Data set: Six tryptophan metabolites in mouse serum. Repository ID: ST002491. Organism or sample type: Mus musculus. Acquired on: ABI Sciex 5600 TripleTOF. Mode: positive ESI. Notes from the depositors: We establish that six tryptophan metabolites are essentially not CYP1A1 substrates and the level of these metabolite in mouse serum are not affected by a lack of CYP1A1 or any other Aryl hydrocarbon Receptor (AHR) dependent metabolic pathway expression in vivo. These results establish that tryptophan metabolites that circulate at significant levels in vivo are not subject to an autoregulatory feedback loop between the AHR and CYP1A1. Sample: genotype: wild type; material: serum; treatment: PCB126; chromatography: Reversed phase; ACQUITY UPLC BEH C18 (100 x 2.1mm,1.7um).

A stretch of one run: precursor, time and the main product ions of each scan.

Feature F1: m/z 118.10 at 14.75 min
55.9341 / 11, 58.0645 / 100, 59.0479 / 8, 59.0714 / 28, 59.9307 / 28, 61.9258 / 8, 71.9284 / 16, 76.9319 / 28,
89.9342 / 6

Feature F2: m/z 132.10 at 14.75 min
62.9280 / 100, 90.9022 / 31, 103.9552 / 21

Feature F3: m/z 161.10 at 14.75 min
65.0389 / 7, 84.9591 / 8, 105.0651 / 25, 119.0882 / 45, 131.0524 / 76, 133.0650 / 48, 146.0826 / 100, 161.1019 / 31

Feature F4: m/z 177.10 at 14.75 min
65.0353 / 8, 77.0369 / 17, 81.0671 / 12, 91.0547 / 28, 93.0680 / 32, 94.9005 / 100, 121.1038 / 15, 135.9083 / 15,
135.9322 / 62, 141.0591 / 31, 149.0259 / 77, 159.0374 / 8

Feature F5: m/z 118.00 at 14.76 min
57.8925 / 10, 58.0636 / 100, 59.0730 / 28, 59.9303 / 20, 61.9268 / 17, 71.9272 / 4, 72.9338 / 8, 76.9299 / 26

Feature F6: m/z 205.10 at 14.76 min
115.0556 / 3, 123.0796 / 100, 149.0192 / 9

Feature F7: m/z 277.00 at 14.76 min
93.0677 / 81, 104.1048 / 57, 109.1034 / 58, 115.0707 / 90, 124.9986 / 31, 143.0823 / 100, 195.0680 / 78, 239.9915 / 43

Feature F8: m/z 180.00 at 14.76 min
73.0257 / 58, 124.1171 / 100

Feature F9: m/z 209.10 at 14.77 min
67.0561 / 41, 79.0508 / 66, 81.0678 / 22, 119.0990 / 54, 153.1283 / 31, 181.1043 / 100, 191.1353 / 69, 191.1880 / 69

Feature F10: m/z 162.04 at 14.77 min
70.0649 / 16, 72.0455 / 11, 73.0274 / 100, 88.0794 / 10, 116.0692 / 37, 118.0670 / 9, 131.0643 / 9, 132.0746 / 9,
134.0652 / 15

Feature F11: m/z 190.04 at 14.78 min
119.0861 / 22, 149.0331 / 100

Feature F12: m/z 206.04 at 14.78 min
73.0271 / 26, 191.1424 / 100

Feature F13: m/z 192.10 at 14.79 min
192.1349 / 100

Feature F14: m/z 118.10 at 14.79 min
57.8899 / 6, 58.0641 / 100, 59.0726 / 40, 59.9282 / 24, 61.9282 / 7, 63.9288 / 4, 71.9269 / 5, 72.9381 / 26,
76.9271 / 6, 76.9338 / 19

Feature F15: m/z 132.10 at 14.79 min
61.9262 / 2, 62.9281 / 100, 63.9264 / 5, 72.9348 / 3, 73.9370 / 5, 89.9337 / 6, 90.9031 / 15, 103.9430 / 6,
103.9565 / 38

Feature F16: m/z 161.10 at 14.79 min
57.9382 / 25, 65.0356 / 70, 74.9374 / 38, 91.0556 / 21, 115.0531 / 35, 119.0873 / 47, 133.0994 / 100, 145.0868 / 39,
146.0823 / 79, 161.1006 / 14

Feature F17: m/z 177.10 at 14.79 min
56.9657 / 12, 57.9313 / 16, 59.9309 / 4, 77.0396 / 4, 91.0523 / 5, 91.0592 / 27, 93.0680 / 34, 94.8998 / 57,
101.0649 / 15, 115.0459 / 22, 135.9259 / 100, 149.0204 / 79, 149.0282 / 19, 159.0447 / 19, 177.1030 / 20

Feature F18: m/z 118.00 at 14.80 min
55.9317 / 2, 57.9336 / 7, 58.0651 / 100, 59.0729 / 26, 59.9290 / 31, 61.9270 / 20, 72.0413 / 2, 72.9335 / 15,
76.9305 / 34, 89.9384 / 9

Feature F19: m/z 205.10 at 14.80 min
65.0407 / 3, 123.0802 / 100, 123.1031 / 9, 149.0206 / 28

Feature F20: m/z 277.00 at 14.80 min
56.9634 / 82, 97.9657 / 100, 137.0992 / 45, 171.1471 / 38, 231.0908 / 90, 235.1787 / 22, 256.0258 / 15, 269.0121 / 47

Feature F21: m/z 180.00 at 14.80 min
81.0717 / 21, 103.0498 / 23, 106.0663 / 71, 120.0824 / 100

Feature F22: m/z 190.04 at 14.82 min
73.0288 / 16, 131.8997 / 100, 143.0857 / 34, 148.9004 / 23

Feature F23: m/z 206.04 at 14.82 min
123.0806 / 100, 124.0910 / 25, 160.0930 / 19

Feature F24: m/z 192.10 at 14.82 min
57.0350 / 100

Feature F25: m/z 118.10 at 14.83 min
57.9316 / 8, 58.0644 / 100, 58.9407 / 2, 59.0717 / 31, 59.9303 / 27, 61.9276 / 17, 61.9309 / 9, 72.9354 / 26,
76.9321 / 16

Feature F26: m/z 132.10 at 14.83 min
55.9328 / 8, 61.9275 / 8, 62.9278 / 100, 72.9384 / 3, 90.9055 / 35, 90.9303 / 2, 90.9370 / 4, 103.9539 / 22

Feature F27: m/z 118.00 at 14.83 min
55.9355 / 14, 56.0476 / 4, 57.9355 / 11, 58.0645 / 100, 59.0730 / 35, 59.9289 / 29, 61.9280 / 19, 71.9371 / 5,
72.9318 / 10, 76.9340 / 38

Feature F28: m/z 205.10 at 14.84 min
79.0534 / 10, 91.0555 / 9, 95.0847 / 9, 121.0277 / 12, 123.0800 / 100, 149.0234 / 28, 160.9873 / 3, 205.0996 / 15

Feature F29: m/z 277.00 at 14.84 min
56.9625 / 7, 87.0413 / 80, 96.9950 / 37, 107.0586 / 10, 109.0975 / 20, 115.0738 / 10, 119.0868 / 41, 123.0455 / 21,
129.8812 / 76, 165.0675 / 37, 173.0469 / 100, 221.1479 / 28, 231.0798 / 43, 235.1572 / 15

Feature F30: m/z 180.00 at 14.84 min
67.0556 / 100
